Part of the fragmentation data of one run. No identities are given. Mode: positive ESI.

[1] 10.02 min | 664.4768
mz <- c(216.136, 232.124, 260.124, 291.150, 296.164, 309.135, 334.199, 380.210, 381.213, 390.262, 422.309, 440.224, 440.255, 441.217, 492.326, 494.333, 495.270, 496.258, 508.360, 551.339, 552.355, 553.350, 554.366, 555.299, 604.439, 605.442, 662.487, 664.476)
ab <- c(59, 99, 68, 60, 69, 60, 109, 187, 61, 63, 55, 210, 68, 66, 400, 67, 144, 74, 76, 112, 719, 190, 67, 59, 64, 84, 83, 999)

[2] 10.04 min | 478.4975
mz <- c(199.977, 203.017, 203.141, 221.079, 226.217, 241.189, 243.237, 247.056, 254.040, 282.274, 299.060, 310.317, 313.219, 325.144, 340.171, 364.172, 396.128, 396.421, 397.421, 398.072, 398.419, 398.441, 405.988, 425.154, 459.389, 478.501)
ab <- c(90, 22, 22, 41, 165, 47, 33, 41, 38, 31, 37, 33, 49, 45, 39, 54, 33, 999, 466, 29, 26, 33, 22, 37, 33, 500)

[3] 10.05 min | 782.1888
mz <- c(225.042, 252.047, 277.108, 283.046, 299.061, 300.055, 305.148, 327.088, 346.983, 349.180, 355.070, 356.074, 357.070, 358.071, 359.060, 360.026, 361.033, 430.086, 454.233, 579.388, 593.372, 705.543, 706.541, 719.513, 720.516, 721.527, 779.540, 782.185)
ab <- c(110, 106, 108, 126, 234, 133, 130, 168, 106, 109, 181, 142, 248, 116, 121, 190, 195, 127, 192, 117, 414, 999, 156, 328, 594, 107, 162, 438)

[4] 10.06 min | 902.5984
mz <- c(194.117, 291.127, 309.130, 310.131, 317.133, 323.297, 350.131, 355.075, 365.186, 369.150, 379.170, 406.182, 408.181, 445.018, 467.176, 500.385, 524.992, 600.493, 601.521, 706.448, 747.385, 839.602, 842.577, 843.579, 899.524, 899.606, 900.591, 902.591)
ab <- c(54, 81, 174, 58, 47, 50, 52, 49, 92, 73, 50, 76, 60, 57, 71, 52, 47, 54, 48, 59, 87, 51, 96, 154, 50, 64, 95, 999)

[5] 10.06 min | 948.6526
mz <- c(215.073, 219.177, 281.135, 338.208, 339.109, 346.170, 415.000, 429.189, 430.194, 449.234, 485.251, 486.251, 541.311, 542.321, 595.250, 596.258, 597.276, 597.377, 598.371, 651.320, 654.336, 654.449, 676.350, 686.418, 707.394, 718.603, 781.195, 944.626)
ab <- c(70, 74, 56, 74, 52, 59, 79, 659, 157, 73, 507, 209, 999, 429, 440, 135, 63, 130, 165, 139, 70, 169, 64, 50, 67, 60, 53, 53)

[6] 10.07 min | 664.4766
mz <- c(232.137, 235.148, 260.128, 278.145, 288.124, 295.210, 334.204, 339.199, 372.254, 380.206, 390.270, 396.249, 439.200, 439.251, 440.227, 446.329, 492.333, 493.333, 495.265, 508.362, 550.363, 551.325, 552.352, 553.303, 553.356, 554.359, 662.490, 664.478)
ab <- c(31, 36, 62, 29, 39, 28, 83, 28, 43, 223, 33, 45, 33, 29, 170, 65, 174, 47, 65, 51, 30, 41, 735, 31, 294, 44, 312, 999)

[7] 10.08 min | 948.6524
mz <- c(225.042, 262.873, 324.150, 412.188, 429.191, 430.192, 431.213, 485.247, 486.245, 487.273, 504.261, 529.302, 541.320, 542.314, 559.331, 595.255, 595.280, 596.242, 597.368, 599.245, 616.350, 651.321, 653.444, 707.381, 731.426, 781.189, 833.461, 944.620)
ab <- c(136, 126, 101, 126, 266, 188, 100, 999, 220, 132, 107, 114, 418, 207, 168, 153, 213, 115, 185, 145, 104, 121, 236, 106, 127, 103, 104, 141)

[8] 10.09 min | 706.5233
mz <- c(177.087, 194.087, 227.200, 229.087, 245.143, 306.135, 324.142, 348.142, 352.141, 370.151, 418.257, 436.274, 438.280, 464.253, 465.260, 482.271, 483.276, 530.398, 548.387, 549.401, 550.411, 563.499, 576.395, 594.402, 595.402, 596.404, 689.605, 706.522)
ab <- c(50, 32, 33, 34, 36, 62, 73, 55, 112, 64, 52, 50, 98, 44, 51, 346, 84, 48, 47, 38, 70, 36, 35, 539, 203, 42, 39, 999)

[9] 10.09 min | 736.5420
mz <- c(233.173, 257.227, 290.135, 299.180, 302.137, 305.150, 316.151, 327.069, 348.135, 376.174, 430.435, 451.241, 453.217, 562.383, 563.366, 579.353, 580.350, 582.363, 593.377, 594.383, 622.403, 677.486, 719.516, 720.513, 721.527, 733.479, 733.537, 734.520)
ab <- c(45, 61, 49, 49, 42, 65, 48, 45, 42, 51, 49, 47, 136, 69, 130, 135, 58, 47, 157, 154, 71, 52, 999, 518, 185, 75, 76, 353)

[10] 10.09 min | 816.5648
mz <- c(191.193, 219.117, 265.106, 281.099, 282.103, 283.116, 285.160, 305.104, 312.306, 318.151, 323.116, 325.125, 329.187, 337.155, 356.159, 362.160, 364.189, 378.178, 381.172, 566.372, 617.060, 645.415, 704.550, 756.542, 757.534, 761.727, 814.544, 816.562)
ab <- c(63, 58, 181, 66, 58, 463, 56, 101, 54, 60, 154, 93, 62, 57, 56, 93, 59, 54, 99, 66, 62, 73, 61, 159, 173, 66, 329, 999)

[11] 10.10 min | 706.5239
mz <- c(196.060, 265.184, 306.130, 316.117, 324.139, 334.133, 352.137, 355.073, 356.062, 359.032, 370.148, 371.160, 376.242, 418.253, 436.261, 437.275, 464.264, 482.272, 483.276, 548.398, 550.406, 594.399, 595.403, 596.402, 645.461, 703.511, 704.522, 706.524)
ab <- c(27, 39, 64, 53, 63, 69, 35, 36, 25, 26, 77, 29, 28, 26, 64, 26, 74, 191, 137, 41, 103, 538, 216, 48, 36, 49, 33, 999)

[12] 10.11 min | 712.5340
mz <- c(211.083, 211.159, 221.079, 238.076, 248.131, 249.081, 266.290, 284.149, 285.093, 294.135, 307.080, 312.142, 322.209, 339.137, 344.129, 350.196, 351.212, 367.207, 368.209, 411.376, 424.267, 425.263, 426.276, 480.332, 498.341, 523.474, 566.354, 709.571)
ab <- c(208, 195, 431, 320, 172, 392, 206, 201, 337, 499, 227, 317, 249, 360, 225, 783, 172, 169, 459, 221, 999, 296, 290, 500, 212, 707, 178, 300)

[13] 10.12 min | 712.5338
mz <- c(238.071, 249.079, 265.067, 266.144, 267.083, 281.141, 284.151, 285.096, 294.131, 312.146, 315.162, 336.276, 340.207, 364.313, 365.209, 368.202, 424.265, 425.264, 452.328, 480.323, 481.441, 524.465, 537.534, 556.406, 708.517, 709.548, 710.522, 712.528)
ab <- c(422, 274, 293, 194, 247, 180, 194, 338, 999, 435, 184, 180, 171, 167, 167, 217, 441, 340, 171, 370, 169, 157, 199, 199, 175, 263, 194, 198)

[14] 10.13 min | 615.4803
mz <- c(177.088, 178.093, 179.101, 191.102, 193.121, 194.125, 195.045, 195.067, 223.055, 225.050, 237.149, 241.072, 265.176, 283.216, 299.175, 309.206, 310.211, 337.236, 338.240, 364.352, 371.253, 448.394, 469.342, 470.353, 471.351, 497.384, 501.250, 612.546)
ab <- c(999, 76, 55, 59, 644, 161, 55, 90, 51, 53, 114, 78, 171, 61, 55, 321, 115, 779, 103, 55, 48, 56, 299, 117, 51, 82, 53, 63)

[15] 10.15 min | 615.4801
mz <- c(177.089, 178.092, 179.111, 193.049, 193.085, 193.119, 221.040, 222.050, 223.058, 237.118, 237.141, 242.072, 251.193, 265.181, 266.178, 279.134, 309.201, 310.205, 325.234, 337.234, 338.235, 353.279, 469.351, 470.352, 497.378, 498.380, 559.288, 613.567)
ab <- c(939, 148, 34, 44, 38, 999, 44, 31, 82, 36, 44, 51, 33, 57, 55, 35, 350, 58, 104, 598, 104, 37, 400, 104, 184, 38, 34, 33)

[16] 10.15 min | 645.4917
mz <- c(177.090, 190.122, 193.122, 209.150, 226.137, 237.143, 245.120, 265.178, 276.154, 286.145, 287.150, 304.156, 305.155, 309.207, 322.167, 332.221, 337.233, 338.238, 360.221, 378.224, 406.223, 416.277, 425.319, 434.285, 469.345, 470.346, 490.367, 643.520)
ab <- c(999, 146, 655, 135, 91, 100, 323, 422, 99, 456, 174, 216, 153, 511, 194, 148, 473, 112, 120, 864, 151, 92, 126, 103, 194, 117, 124, 101)

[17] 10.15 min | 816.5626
mz <- c(177.161, 237.118, 265.108, 281.104, 283.117, 284.122, 293.173, 323.110, 353.198, 362.164, 363.163, 364.157, 379.172, 380.167, 382.179, 395.242, 436.233, 622.599, 646.456, 700.474, 756.540, 757.539, 793.531, 814.550, 814.698, 815.027, 815.051, 816.558)
ab <- c(26, 25, 115, 32, 330, 30, 99, 55, 26, 50, 45, 28, 26, 26, 29, 35, 29, 30, 33, 28, 76, 64, 26, 173, 29, 50, 54, 999)

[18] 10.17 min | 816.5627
mz <- c(191.176, 207.072, 219.058, 222.121, 235.096, 237.116, 257.148, 276.167, 277.110, 283.120, 293.180, 334.160, 343.136, 362.158, 363.163, 437.241, 455.270, 529.333, 547.248, 644.430, 704.421, 719.512, 756.530, 757.540, 814.538, 814.579, 815.033, 816.559)
ab <- c(33, 38, 34, 33, 35, 51, 41, 35, 40, 274, 34, 55, 44, 96, 57, 43, 36, 41, 33, 34, 79, 38, 127, 74, 198, 147, 60, 999)

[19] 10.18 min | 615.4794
mz <- c(177.088, 179.103, 191.101, 191.176, 193.120, 194.117, 195.066, 195.142, 197.081, 198.086, 213.075, 221.039, 222.049, 223.057, 224.062, 225.080, 241.074, 259.075, 268.192, 309.204, 310.201, 337.235, 353.276, 469.329, 470.354, 497.415, 612.520, 613.528)
ab <- c(999, 126, 81, 95, 258, 109, 594, 103, 223, 87, 93, 152, 84, 478, 100, 92, 304, 93, 107, 455, 104, 822, 100, 129, 90, 110, 97, 128)

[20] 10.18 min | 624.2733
mz <- c(213.062, 221.053, 239.056, 253.112, 255.125, 287.104, 289.106, 305.071, 313.179, 334.230, 345.175, 361.144, 361.180, 361.222, 417.210, 418.114, 455.418, 456.193, 481.310, 509.328, 511.283, 540.000, 568.209, 569.325, 621.416, 622.034, 622.532, 624.269)
ab <- c(79, 72, 53, 83, 67, 77, 110, 172, 96, 79, 84, 285, 118, 60, 76, 74, 57, 79, 60, 52, 75, 63, 266, 68, 108, 211, 77, 999)

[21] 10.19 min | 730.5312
mz <- c(182.082, 193.085, 195.102, 211.094, 221.089, 237.073, 239.089, 246.156, 255.102, 257.101, 281.102, 299.110, 309.268, 351.213, 353.157, 361.209, 369.220, 437.200, 467.228, 471.363, 589.512, 593.366, 607.374, 618.399, 619.425, 676.459, 728.508, 730.523)
ab <- c(32, 68, 88, 43, 66, 100, 138, 34, 31, 135, 57, 32, 38, 33, 32, 48, 42, 31, 31, 35, 35, 44, 35, 41, 32, 32, 153, 999)

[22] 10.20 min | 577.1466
mz <- c(187.113, 188.118, 191.060, 215.177, 229.156, 234.117, 243.174, 261.132, 262.131, 266.100, 294.092, 296.281, 308.185, 310.308, 319.128, 326.107, 340.074, 354.096, 354.190, 365.243, 382.168, 410.160, 411.161, 412.172, 413.159, 466.317, 518.355, 577.141)
ab <- c(267, 49, 25, 26, 34, 41, 254, 95, 34, 26, 33, 27, 37, 29, 25, 62, 46, 107, 59, 25, 62, 999, 194, 68, 27, 109, 27, 94)

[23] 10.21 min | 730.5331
mz <- c(193.087, 195.100, 210.073, 219.069, 221.079, 235.096, 237.075, 239.090, 255.088, 257.103, 279.083, 281.106, 295.205, 312.213, 332.186, 369.228, 370.291, 452.330, 453.329, 509.240, 591.519, 593.371, 616.379, 618.395, 667.528, 668.529, 728.508, 730.525)
ab <- c(58, 129, 52, 35, 98, 50, 116, 301, 70, 184, 36, 124, 32, 66, 34, 55, 33, 73, 41, 33, 39, 61, 35, 133, 32, 32, 140, 999)

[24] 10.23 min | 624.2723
mz <- c(175.145, 193.049, 211.061, 221.050, 239.055, 283.159, 289.098, 305.076, 332.185, 345.158, 361.137, 362.139, 379.148, 380.051, 399.329, 401.225, 417.202, 418.099, 418.207, 456.078, 512.152, 513.157, 514.145, 568.211, 569.214, 570.204, 622.029, 624.273)
ab <- c(20, 70, 73, 42, 37, 20, 35, 28, 19, 29, 257, 57, 37, 46, 20, 49, 160, 32, 21, 49, 168, 56, 27, 706, 220, 76, 19, 999)

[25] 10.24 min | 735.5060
mz <- c(177.092, 193.093, 194.091, 223.089, 233.167, 237.073, 239.095, 240.095, 245.129, 257.101, 353.247, 453.222, 454.216, 467.259, 561.334, 579.362, 593.373, 594.373, 607.391, 673.461, 675.476, 676.487, 719.516, 720.516, 731.518, 732.523, 733.491, 735.500)
ab <- c(53, 79, 65, 51, 45, 99, 269, 126, 44, 119, 45, 117, 55, 54, 48, 96, 194, 113, 48, 129, 143, 118, 346, 126, 223, 165, 341, 999)

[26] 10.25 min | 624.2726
mz <- c(193.048, 193.141, 194.054, 233.015, 239.054, 266.996, 291.103, 295.117, 305.074, 306.084, 345.163, 356.146, 361.143, 362.153, 363.128, 379.153, 402.221, 417.208, 418.200, 456.082, 512.148, 513.157, 568.212, 569.211, 570.209, 621.443, 622.030, 624.272)
ab <- c(100, 24, 36, 26, 35, 24, 27, 25, 33, 33, 59, 24, 180, 57, 27, 25, 24, 93, 33, 27, 211, 67, 479, 265, 73, 34, 87, 999)

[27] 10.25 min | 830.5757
mz <- c(256.220, 272.161, 275.090, 279.128, 293.101, 295.112, 297.137, 309.133, 310.248, 334.166, 335.180, 339.132, 340.141, 353.180, 387.277, 400.243, 475.297, 656.407, 710.488, 718.444, 768.538, 769.534, 770.561, 771.558, 772.569, 794.584, 828.549, 830.576)
ab <- c(28, 21, 24, 40, 25, 28, 25, 23, 20, 153, 36, 19, 28, 24, 29, 29, 23, 25, 20, 49, 37, 23, 91, 24, 26, 19, 79, 999)

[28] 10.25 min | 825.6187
mz <- c(255.088, 260.165, 283.116, 288.162, 297.115, 306.166, 307.177, 314.227, 316.162, 332.151, 334.164, 335.170, 350.200, 351.162, 351.196, 352.174, 353.180, 368.204, 376.135, 444.283, 464.302, 480.354, 498.336, 610.463, 675.428, 769.526, 804.684, 822.532)
ab <- c(30, 55, 62, 52, 32, 155, 36, 32, 49, 156, 999, 176, 44, 47, 30, 127, 39, 31, 51, 48, 60, 52, 30, 67, 40, 30, 36, 60)

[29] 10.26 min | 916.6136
mz <- c(291.160, 293.189, 298.177, 309.274, 328.181, 333.189, 337.156, 350.221, 360.175, 361.179, 378.192, 379.194, 396.207, 397.199, 453.278, 575.398, 745.562, 798.560, 816.555, 855.600, 856.592, 857.593, 858.687, 860.591, 913.641, 914.584, 914.737, 916.610)
ab <- c(34, 30, 37, 48, 33, 32, 33, 37, 34, 29, 85, 48, 36, 32, 28, 32, 35, 31, 34, 44, 72, 41, 31, 33, 47, 59, 28, 999)

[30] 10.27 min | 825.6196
mz <- c(198.087, 232.087, 234.155, 241.155, 260.161, 261.165, 277.149, 283.118, 288.158, 295.124, 306.170, 316.150, 319.086, 332.146, 333.140, 334.166, 335.167, 337.154, 350.158, 350.202, 351.185, 352.176, 354.166, 464.304, 480.347, 822.535, 822.615, 823.556)
ab <- c(32, 39, 35, 35, 47, 36, 33, 31, 62, 46, 54, 72, 30, 195, 39, 999, 163, 37, 69, 72, 44, 246, 36, 46, 43, 33, 45, 68)

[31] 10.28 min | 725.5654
mz <- c(207.142, 216.140, 220.135, 222.148, 229.089, 237.076, 244.132, 246.146, 248.129, 266.136, 267.128, 290.142, 294.133, 295.134, 312.146, 316.125, 323.233, 336.143, 337.153, 340.211, 391.277, 537.492, 538.497, 551.326, 554.421, 555.410, 560.265, 666.523)
ab <- c(66, 67, 89, 75, 80, 189, 160, 182, 72, 94, 77, 151, 999, 171, 200, 70, 68, 289, 82, 187, 86, 140, 94, 100, 91, 69, 113, 121)

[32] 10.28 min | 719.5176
mz <- c(195.006, 211.107, 213.151, 227.108, 234.150, 253.126, 267.266, 290.140, 302.186, 308.147, 314.202, 316.115, 327.075, 337.144, 369.337, 393.186, 445.240, 453.216, 454.214, 467.244, 493.258, 579.380, 580.363, 593.376, 594.375, 627.133, 715.684, 719.514)
ab <- c(238, 124, 130, 91, 85, 90, 100, 415, 149, 374, 91, 161, 378, 156, 107, 101, 85, 429, 100, 278, 95, 248, 94, 866, 311, 89, 105, 999)

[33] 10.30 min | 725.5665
mz <- c(202.123, 220.131, 228.087, 234.147, 241.084, 244.138, 246.147, 248.127, 250.144, 251.149, 256.099, 266.140, 276.121, 290.137, 294.134, 295.136, 297.098, 308.146, 309.159, 312.140, 318.132, 334.131, 336.143, 551.318, 560.266, 561.266, 666.530, 667.545)
ab <- c(60, 244, 129, 69, 86, 63, 60, 192, 224, 56, 66, 163, 58, 264, 999, 167, 69, 65, 106, 208, 85, 58, 94, 87, 204, 91, 65, 57)

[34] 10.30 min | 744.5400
mz <- c(196.066, 213.075, 231.937, 235.133, 251.094, 253.104, 254.104, 269.105, 290.138, 303.186, 308.145, 309.152, 323.222, 332.169, 352.181, 462.288, 570.375, 603.528, 630.394, 631.559, 632.416, 633.415, 684.520, 707.395, 741.110, 741.492, 742.519, 744.539)
ab <- c(37, 33, 28, 29, 79, 60, 29, 27, 39, 28, 31, 64, 47, 34, 32, 28, 47, 28, 26, 26, 103, 36, 38, 28, 27, 155, 204, 999)

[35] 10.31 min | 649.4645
mz <- c(211.060, 213.076, 214.079, 215.079, 240.136, 258.149, 267.159, 286.147, 304.152, 318.179, 322.170, 350.164, 378.227, 406.225, 407.207, 423.206, 425.211, 475.294, 477.319, 479.330, 535.327, 537.338, 538.341, 539.344, 587.434, 589.435, 647.452, 649.464)
ab <- c(33, 144, 47, 30, 19, 16, 15, 56, 62, 16, 43, 30, 21, 37, 18, 16, 37, 26, 26, 19, 65, 290, 31, 25, 17, 65, 336, 999)

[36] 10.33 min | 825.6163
mz <- c(205.085, 242.152, 249.071, 260.168, 270.149, 288.158, 298.138, 306.169, 307.170, 314.139, 316.152, 317.159, 332.154, 334.164, 335.169, 350.157, 352.174, 353.177, 354.188, 355.137, 370.180, 371.188, 386.976, 464.304, 473.295, 566.349, 718.443, 770.545)
ab <- c(23, 24, 23, 67, 27, 110, 24, 182, 98, 28, 178, 49, 43, 999, 205, 100, 717, 199, 45, 34, 35, 26, 25, 25, 28, 33, 28, 57)

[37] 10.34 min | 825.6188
mz <- c(207.108, 215.153, 242.152, 260.164, 270.146, 283.117, 287.151, 288.158, 306.171, 307.173, 316.154, 317.152, 318.161, 332.148, 332.187, 333.153, 334.164, 335.167, 350.157, 352.174, 353.178, 355.207, 370.181, 399.243, 482.315, 716.432, 762.599, 770.562)
ab <- c(25, 28, 36, 41, 135, 28, 26, 280, 163, 79, 149, 34, 52, 74, 25, 65, 999, 298, 99, 763, 121, 32, 35, 31, 38, 37, 30, 99)

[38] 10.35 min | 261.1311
mz <- c(186.074, 203.139, 246.906, 259.125, 261.130)
ab <- c(106, 90, 81, 109, 999)

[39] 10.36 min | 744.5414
mz <- c(186.077, 204.087, 205.085, 213.077, 224.103, 233.084, 251.089, 253.107, 262.145, 271.117, 290.144, 308.150, 309.152, 310.153, 341.231, 382.218, 572.390, 573.403, 632.415, 633.413, 666.530, 667.538, 684.517, 685.519, 688.523, 741.494, 742.522, 744.538)
ab <- c(14, 17, 16, 24, 18, 18, 49, 48, 21, 33, 25, 141, 66, 17, 19, 17, 52, 27, 67, 19, 56, 29, 157, 70, 29, 41, 126, 999)

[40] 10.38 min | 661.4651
mz <- c(179.070, 195.141, 198.081, 209.078, 234.198, 250.184, 257.225, 287.256, 289.117, 289.163, 290.134, 297.199, 319.168, 439.200, 477.320, 478.315, 478.340, 491.331, 495.273, 509.323, 549.346, 563.527, 601.664, 603.433, 604.461, 605.456, 658.578, 661.462)
ab <- c(63, 71, 60, 71, 65, 61, 60, 100, 55, 64, 99, 89, 112, 77, 217, 78, 62, 54, 57, 60, 192, 72, 65, 63, 77, 61, 55, 999)

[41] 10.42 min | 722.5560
mz <- c(182.077, 190.159, 208.134, 216.138, 234.153, 235.129, 244.136, 248.127, 250.143, 251.093, 262.143, 263.143, 280.157, 281.155, 290.139, 294.134, 306.135, 308.148, 309.151, 310.155, 452.333, 453.217, 495.263, 579.386, 593.377, 666.529, 719.505, 720.531)
ab <- c(83, 72, 134, 132, 82, 87, 221, 77, 134, 424, 331, 159, 208, 94, 189, 81, 74, 999, 256, 88, 106, 158, 90, 111, 256, 103, 115, 107)

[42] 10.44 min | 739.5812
mz <- c(216.136, 218.157, 234.148, 244.132, 248.128, 251.090, 262.143, 263.146, 280.153, 281.160, 288.122, 290.139, 291.143, 306.133, 308.149, 309.153, 310.150, 326.160, 327.162, 575.429, 630.395, 719.518, 737.475)
ab <- c(57, 31, 66, 85, 28, 168, 158, 25, 89, 27, 72, 172, 36, 119, 980, 192, 27, 69, 29, 24, 22, 35, 999)

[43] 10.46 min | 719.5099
mz <- c(173.129, 234.142, 235.133, 241.193, 242.199, 244.130, 265.119, 280.152, 288.123, 306.135, 308.150, 309.148, 317.190, 327.079, 327.234, 345.179, 363.193, 363.978, 376.199, 393.190, 453.219, 497.277, 498.304, 579.364, 593.371, 661.386, 717.521, 719.517)
ab <- c(412, 184, 141, 999, 238, 256, 153, 248, 149, 295, 606, 143, 160, 292, 287, 210, 202, 166, 147, 135, 665, 385, 153, 360, 360, 144, 207, 389)

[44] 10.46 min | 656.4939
mz <- c(179.140, 190.128, 190.171, 191.126, 192.138, 193.136, 197.082, 207.070, 209.111, 222.181, 225.076, 226.081, 236.132, 264.122, 265.123, 279.194, 282.131, 370.247, 380.311, 416.237, 432.239, 477.317, 482.383, 544.359, 545.365, 546.380, 547.380, 656.487)
ab <- c(42, 62, 37, 45, 193, 58, 45, 45, 41, 42, 252, 61, 71, 999, 207, 47, 108, 37, 81, 66, 97, 69, 83, 255, 211, 318, 143, 834)

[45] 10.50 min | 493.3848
mz <- c(205.156, 223.130, 224.133, 269.134, 270.143, 315.203, 363.173, 381.261, 382.264, 493.388)
ab <- c(23, 58, 24, 251, 45, 22, 26, 999, 176, 666)

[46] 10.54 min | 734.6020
mz <- c(177.128, 214.122, 238.119, 255.209, 273.197, 274.198, 275.198, 289.186, 301.216, 303.229, 306.143, 317.191, 318.192, 320.150, 345.181, 363.191, 419.287, 453.218, 467.257, 468.232, 501.291, 575.446, 579.360, 580.344, 593.370, 607.409, 719.511, 720.511)
ab <- c(130, 119, 128, 192, 586, 119, 107, 218, 115, 116, 233, 451, 117, 146, 999, 425, 116, 124, 112, 129, 122, 204, 131, 168, 661, 186, 190, 163)

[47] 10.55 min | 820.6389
mz <- c(187.152, 193.129, 297.189, 297.239, 299.218, 303.202, 304.212, 305.142, 317.186, 317.220, 323.162, 324.153, 343.199, 344.187, 345.086, 345.220, 346.219, 347.229, 363.286, 435.296, 477.318, 491.351, 537.361, 621.397, 649.476, 691.490, 761.605, 762.596)
ab <- c(88, 67, 80, 65, 56, 71, 56, 104, 90, 87, 126, 63, 95, 56, 63, 999, 377, 87, 85, 86, 66, 93, 135, 67, 219, 104, 72, 92)

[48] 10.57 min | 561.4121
mz <- c(183.125, 221.103, 225.158, 282.273, 283.240, 287.236, 290.342, 295.024, 337.165, 358.979, 368.095, 377.185, 403.288, 405.308, 449.286, 450.288, 451.306, 501.500, 515.314, 555.752, 558.515, 559.472, 559.521, 561.412)
ab <- c(125, 63, 110, 81, 80, 98, 49, 70, 269, 93, 125, 96, 74, 71, 999, 45, 85, 48, 66, 59, 66, 58, 271, 866)

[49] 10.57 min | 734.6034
mz <- c(181.052, 245.167, 256.163, 257.228, 265.175, 271.177, 273.196, 289.143, 289.189, 306.124, 317.187, 327.084, 327.226, 329.245, 337.233, 345.180, 346.176, 363.194, 403.360, 425.325, 453.216, 467.237, 575.426, 593.374, 710.988, 719.524, 720.513, 731.566)
ab <- c(63, 98, 53, 79, 163, 61, 283, 51, 54, 70, 237, 115, 113, 151, 104, 999, 107, 95, 56, 57, 71, 100, 110, 90, 51, 72, 63, 52)

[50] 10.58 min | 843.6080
mz <- c(178.135, 203.055, 273.113, 277.074, 283.119, 301.068, 305.151, 306.154, 323.171, 339.102, 352.143, 377.235, 423.254, 433.239, 435.280, 460.327, 475.195, 508.430, 620.552, 731.486, 761.606, 762.612, 766.586, 766.998, 783.597, 784.582, 785.601, 843.603)
ab <- c(51, 52, 61, 50, 51, 59, 58, 113, 47, 57, 48, 75, 49, 61, 80, 55, 54, 63, 50, 93, 218, 105, 49, 50, 190, 107, 74, 999)

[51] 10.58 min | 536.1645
mz <- c(223.062, 224.067, 225.045, 239.092, 241.101, 261.223, 281.053, 281.297, 282.048, 282.279, 283.032, 297.265, 299.061, 300.059, 301.056, 309.113, 326.960, 327.964, 341.015, 344.976, 345.984, 346.973, 347.972, 355.061, 359.025, 360.032, 415.037, 416.036)
ab <- c(86, 37, 105, 86, 42, 44, 135, 81, 38, 302, 99, 61, 999, 246, 64, 38, 80, 78, 49, 150, 94, 45, 37, 41, 72, 94, 103, 87)

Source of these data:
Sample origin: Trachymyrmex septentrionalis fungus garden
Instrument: maXis
Method: C18 reversed phase, ESI, maXis Q-TOF
Material: fungus garden
Extract: dichloromethane/methanol
Title: NSF T septentrionalis Fungus Gardens Extracts 01
